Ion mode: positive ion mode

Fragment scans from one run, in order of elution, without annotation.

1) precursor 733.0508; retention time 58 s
data = [(115.037,16),(131.001,15),(149.014,10),(377.017,13),(622.027,63),(623.032,9),(644.012,100),(645.020,14)]

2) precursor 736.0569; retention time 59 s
data = [(115.037,13),(131.001,34),(149.013,5),(151.010,6),(377.017,20),(622.029,59),(623.029,11),(624.055,7),(644.012,100),(645.011,14)]

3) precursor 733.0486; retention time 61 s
data = [(115.036,24),(131.002,33),(149.012,14),(223.047,6),(377.017,24),(602.022,8),(622.029,47),(623.029,8),(644.012,100),(645.020,14)]

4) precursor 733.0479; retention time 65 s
data = [(112.990,7),(115.037,10),(131.001,44),(377.017,16),(602.020,13),(622.031,60),(623.033,12),(644.010,100),(645.022,11)]

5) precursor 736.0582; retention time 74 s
data = [(115.038,11),(131.001,23),(149.013,12),(376.420,7),(377.015,18),(602.019,11),(621.967,5),(622.029,56),(623.037,7),(643.946,6),(644.010,100),(645.012,18),(721.953,5)]

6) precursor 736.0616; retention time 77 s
data = [(115.036,14),(131.002,18),(149.011,11),(377.015,17),(622.031,40),(623.031,12),(644.010,100),(645.017,15)]

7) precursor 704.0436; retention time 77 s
data = [(602.020,18),(622.026,5),(644.008,100),(645.015,19)]

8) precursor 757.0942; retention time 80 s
data = [(136.075,10),(140.070,26),(539.999,5),(602.026,5),(622.036,11),(644.010,100),(645.017,12),(693.972,4)]

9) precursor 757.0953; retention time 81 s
data = [(136.074,23),(137.079,5),(140.068,21),(602.024,5),(622.027,7),(644.011,100),(645.010,19)]

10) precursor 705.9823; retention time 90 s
data = [(582.004,5),(602.027,32),(644.011,100),(645.009,16),(665.956,5),(705.974,25)]

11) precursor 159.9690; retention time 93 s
data = [(71.931,5),(91.057,8),(97.970,4),(103.051,4),(112.994,4),(115.053,10),(116.053,4),(117.067,11),(128.048,5),(128.953,4),(143.073,30),(144.080,100),(155.060,10)]

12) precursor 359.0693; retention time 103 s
data = [(185.014,5),(191.029,100),(192.031,10),(193.026,9),(203.025,5),(211.037,11)]

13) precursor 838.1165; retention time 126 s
data = [(144.083,10),(216.066,4),(217.098,25),(218.098,5),(622.028,100),(623.031,17)]

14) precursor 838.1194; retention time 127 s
data = [(144.081,13),(216.063,3),(217.097,24),(622.027,100),(623.031,14)]

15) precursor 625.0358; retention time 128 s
data = [(477.990,4),(540.006,11),(558.016,4),(622.029,100),(623.032,17)]

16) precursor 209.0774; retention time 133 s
data = [(92.048,5),(116.050,20),(134.059,14),(144.045,26),(145.047,6),(148.040,7),(162.055,100),(163.058,14)]

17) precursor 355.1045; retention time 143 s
data = [(130.064,14),(132.044,14),(135.044,32),(145.029,19),(149.061,22),(152.067,10),(158.059,22),(163.039,100),(164.043,15),(166.085,10),(175.085,15),(176.073,19),(178.086,9),(309.123,9)]

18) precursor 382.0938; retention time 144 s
data = [(102.092,8),(115.959,3),(120.080,3),(123.081,3),(123.118,3),(173.130,5),(202.105,4),(228.040,30),(229.044,5),(243.063,100),(244.067,13),(295.197,6),(302.141,3)]

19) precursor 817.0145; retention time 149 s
data = [(205.045,3),(221.017,13),(223.014,6),(238.985,9),(240.983,10),(419.004,100),(420.007,14),(421.002,93),(422.005,13),(423.000,22),(423.070,3)]

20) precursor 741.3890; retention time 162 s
data = [(133.085,3),(177.114,1),(723.444,1),(741.387,100)]

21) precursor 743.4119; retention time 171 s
data = [(89.060,8),(133.085,17),(175.097,3),(177.113,6),(305.165,3),(383.147,65),(384.150,16),(393.209,4),(481.261,4),(525.286,3),(740.396,7),(740.896,6),(741.395,5),(743.404,100)]

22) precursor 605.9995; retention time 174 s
data = [(89.061,16),(133.085,14),(151.040,20),(343.166,24),(349.188,9),(437.236,10),(464.217,13),(466.239,8),(481.261,13),(525.291,11),(569.317,12),(603.989,24),(604.320,24),(605.993,100)]

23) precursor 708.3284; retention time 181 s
data = [(147.045,5),(151.039,28),(152.042,4),(396.184,8),(397.184,3),(410.198,22),(411.201,7),(467.258,8),(611.277,10),(612.274,4),(613.290,100),(614.294,38),(615.297,6),(708.329,23)]

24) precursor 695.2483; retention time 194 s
data = [(137.060,22),(151.039,100),(152.042,13),(193.050,5),(211.061,5),(259.097,9),(277.089,4),(307.099,4),(309.112,6),(323.129,3),(347.126,4),(471.147,4),(483.185,4),(692.302,3)]

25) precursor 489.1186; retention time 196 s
data = [(151.037,7),(281.042,9),(294.053,6),(322.045,19),(337.073,77),(338.073,22),(365.067,100),(366.069,19),(413.268,75),(414.270,16),(452.270,6),(470.287,68),(471.292,21),(487.300,9)]

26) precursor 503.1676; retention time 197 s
data = [(107.083,5),(137.060,12),(151.040,20),(207.118,5),(355.264,7),(407.170,8),(409.179,14),(410.176,6),(427.190,8),(445.203,7),(454.265,5),(459.302,5),(501.115,7),(503.168,100)]

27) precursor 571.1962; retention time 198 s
data = [(123.117,30),(137.059,10),(147.045,30),(151.040,43),(202.108,39),(259.094,7),(324.219,30),(331.184,13),(355.261,8),(371.218,100),(372.220,20),(410.192,10),(427.225,26),(539.293,8)]

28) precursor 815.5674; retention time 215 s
data = [(337.253,4),(355.264,100),(356.267,23),(371.258,3),(373.274,61),(374.277,14)]

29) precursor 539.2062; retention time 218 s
data = [(137.060,72),(151.039,100),(175.076,37),(187.075,13),(191.070,61),(201.092,15),(307.095,19),(317.117,38),(321.112,45),(333.112,29),(335.127,28),(347.128,33),(349.143,24),(359.128,18)]

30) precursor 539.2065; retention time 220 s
data = [(137.059,89),(151.039,100),(175.075,36),(187.076,17),(191.070,65),(201.091,15),(307.096,19),(317.117,43),(321.112,47),(333.112,36),(335.128,23),(347.129,35),(349.143,24),(359.127,18)]

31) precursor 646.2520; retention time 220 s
data = [(137.059,19),(175.076,7),(187.075,15),(201.091,17),(265.086,6),(297.113,100),(298.116,20),(299.125,7),(317.117,6),(321.112,14),(333.112,13),(335.127,19),(347.127,7),(521.196,7)]

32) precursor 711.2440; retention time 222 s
data = [(151.039,38),(152.043,4),(367.152,100),(368.155,22),(369.157,3),(385.162,4)]

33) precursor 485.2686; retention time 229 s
data = [(137.060,9),(147.044,14),(151.039,6),(162.113,100),(163.116,9),(175.074,5),(277.088,11),(309.113,15),(310.113,3),(324.163,6),(342.175,4),(396.181,6),(426.192,9),(427.197,3)]

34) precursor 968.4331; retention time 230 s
data = [(147.044,4),(396.183,21),(397.185,4),(410.192,3),(465.242,5),(613.293,4),(670.357,4),(816.388,4),(820.380,7),(821.383,4),(822.395,100),(823.398,54),(824.405,14),(968.431,20)]

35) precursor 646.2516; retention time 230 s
data = [(137.060,18),(175.076,8),(187.075,13),(201.091,15),(265.085,6),(297.112,100),(298.116,18),(299.126,7),(303.101,6),(321.112,15),(333.113,11),(335.128,18),(347.127,7),(521.195,7)]

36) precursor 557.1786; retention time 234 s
data = [(137.060,7),(140.068,3),(142.938,3),(151.040,14),(191.072,2),(201.089,3),(201.163,3),(313.104,6),(321.111,7),(325.142,2),(335.088,2),(414.192,3),(429.230,3),(557.178,100)]

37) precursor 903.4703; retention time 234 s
data = [(84.044,5),(137.059,5),(151.039,27),(204.087,6),(557.196,10),(558.177,6),(903.474,100)]

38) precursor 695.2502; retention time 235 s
data = [(137.060,17),(151.039,100),(152.043,13),(179.072,4),(189.053,8),(259.101,6),(307.100,6),(325.109,11),(339.121,9),(340.124,5),(352.128,6),(353.139,5),(622.026,6),(693.234,10)]

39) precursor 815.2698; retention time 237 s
data = [(151.039,100),(152.042,12),(153.054,47),(259.100,15),(311.090,22),(312.095,11),(325.109,18),(327.087,32),(351.125,15),(429.224,9),(497.157,26),(498.169,14),(662.215,25),(663.218,20)]

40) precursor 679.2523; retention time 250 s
data = [(137.059,59),(151.039,100),(153.054,16),(191.070,18),(293.081,28),(297.111,26),(325.107,41),(337.144,51),(351.122,15),(364.131,64),(365.134,17),(526.197,21),(527.207,32),(677.236,20)]

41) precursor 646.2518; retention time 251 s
data = [(137.059,30),(175.075,19),(187.075,44),(201.090,36),(297.112,100),(298.116,15),(303.103,11),(317.116,13),(321.111,25),(333.113,32),(334.118,10),(335.128,36),(347.129,16),(521.196,14)]

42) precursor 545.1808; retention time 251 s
data = [(137.060,8),(151.039,100),(152.042,8),(153.053,8),(159.079,4),(241.085,5),(333.112,12),(363.120,6),(364.131,46),(365.139,17),(385.132,4),(527.168,4),(543.170,8),(545.176,11)]

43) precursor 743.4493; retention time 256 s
data = [(119.088,4),(127.039,4),(151.039,9),(159.042,4),(203.107,4),(351.156,100),(352.159,15),(357.279,8),(415.281,26),(416.286,7),(433.295,8),(434.284,4),(449.263,5),(741.392,4)]

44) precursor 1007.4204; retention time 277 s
data = [(137.059,33),(151.038,100),(151.077,13),(205.121,10),(217.122,12),(259.097,17),(292.102,10),(325.107,8),(337.145,50),(338.148,9),(347.126,8),(349.142,11),(483.180,33),(484.190,13)]

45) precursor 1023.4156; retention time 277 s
data = [(126.057,9),(137.058,10),(138.055,8),(151.040,100),(152.041,13),(175.111,8),(259.095,9),(274.092,8),(359.123,8),(377.135,11),(483.179,13),(497.160,18),(871.376,11),(872.370,11)]

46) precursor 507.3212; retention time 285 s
data = [(382.241,5),(383.246,100),(384.250,36),(385.254,6),(507.322,17)]

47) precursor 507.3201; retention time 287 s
data = [(137.060,4),(203.108,4),(383.246,100),(384.249,39),(385.254,7),(507.321,17)]

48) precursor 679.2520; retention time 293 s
data = [(137.060,5),(151.040,21),(229.083,4),(261.089,5),(293.118,8),(294.115,5),(310.119,8),(311.126,5),(325.143,100),(326.149,19),(527.209,5),(528.210,5),(677.252,8),(679.247,8)]

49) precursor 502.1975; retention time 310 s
data = [(137.060,7),(142.938,4),(151.039,5),(156.013,12),(219.175,100),(220.177,17),(308.101,4),(339.123,6),(340.130,7),(374.178,9),(443.254,11),(445.267,5),(499.377,9),(502.199,43)]

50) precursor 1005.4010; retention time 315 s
data = [(137.057,13),(151.040,100),(152.045,8),(203.107,7),(205.124,7),(337.145,26),(338.154,9),(351.119,9),(497.161,8),(498.164,7),(499.175,10),(500.183,9),(513.226,17),(1005.401,16)]

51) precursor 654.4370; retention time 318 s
data = [(149.133,6),(158.081,7),(175.149,5),(201.164,17),(215.179,8),(321.258,11),(322.264,6),(332.222,5),(339.270,19),(340.272,8),(357.282,6),(414.301,100),(415.303,31),(416.312,6)]

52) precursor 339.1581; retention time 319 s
data = [(116.973,85),(118.968,35),(126.968,49),(140.001,41),(158.996,56),(170.995,56),(173.010,67),(174.990,100),(184.986,73),(189.006,54),(253.087,34),(255.103,46),(257.104,35),(275.114,35)]

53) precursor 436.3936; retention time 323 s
data = [(326.173,4),(434.376,5),(436.393,100)]

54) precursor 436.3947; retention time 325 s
data = [(95.090,3),(434.391,3),(436.393,100)]

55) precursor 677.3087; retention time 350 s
data = [(137.062,4),(151.077,6),(159.041,40),(203.109,4),(213.088,16),(349.143,48),(350.142,18),(351.156,100),(352.161,25),(367.141,5),(464.281,5),(538.526,6),(675.543,5),(677.309,85)]

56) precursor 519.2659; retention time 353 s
data = [(174.127,3),(176.991,14),(195.002,7),(251.031,8),(425.238,3),(433.155,4),(434.168,2),(443.248,2),(517.289,9),(519.265,100)]

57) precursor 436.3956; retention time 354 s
data = [(70.064,4),(177.088,3),(183.038,3),(184.891,4),(317.180,5),(335.189,3),(436.395,100)]

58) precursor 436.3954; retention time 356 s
data = [(127.015,3),(152.077,4),(326.175,3),(434.381,5),(436.393,100)]

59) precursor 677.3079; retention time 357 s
data = [(349.144,4),(351.155,6),(470.291,24),(471.288,9),(675.306,4),(677.309,100)]

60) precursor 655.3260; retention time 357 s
data = [(137.059,16),(158.081,9),(173.095,8),(205.122,19),(209.134,8),(227.142,10),(319.243,23),(320.247,7),(337.254,49),(338.254,13),(357.278,27),(412.285,100),(413.289,29),(653.517,7)]
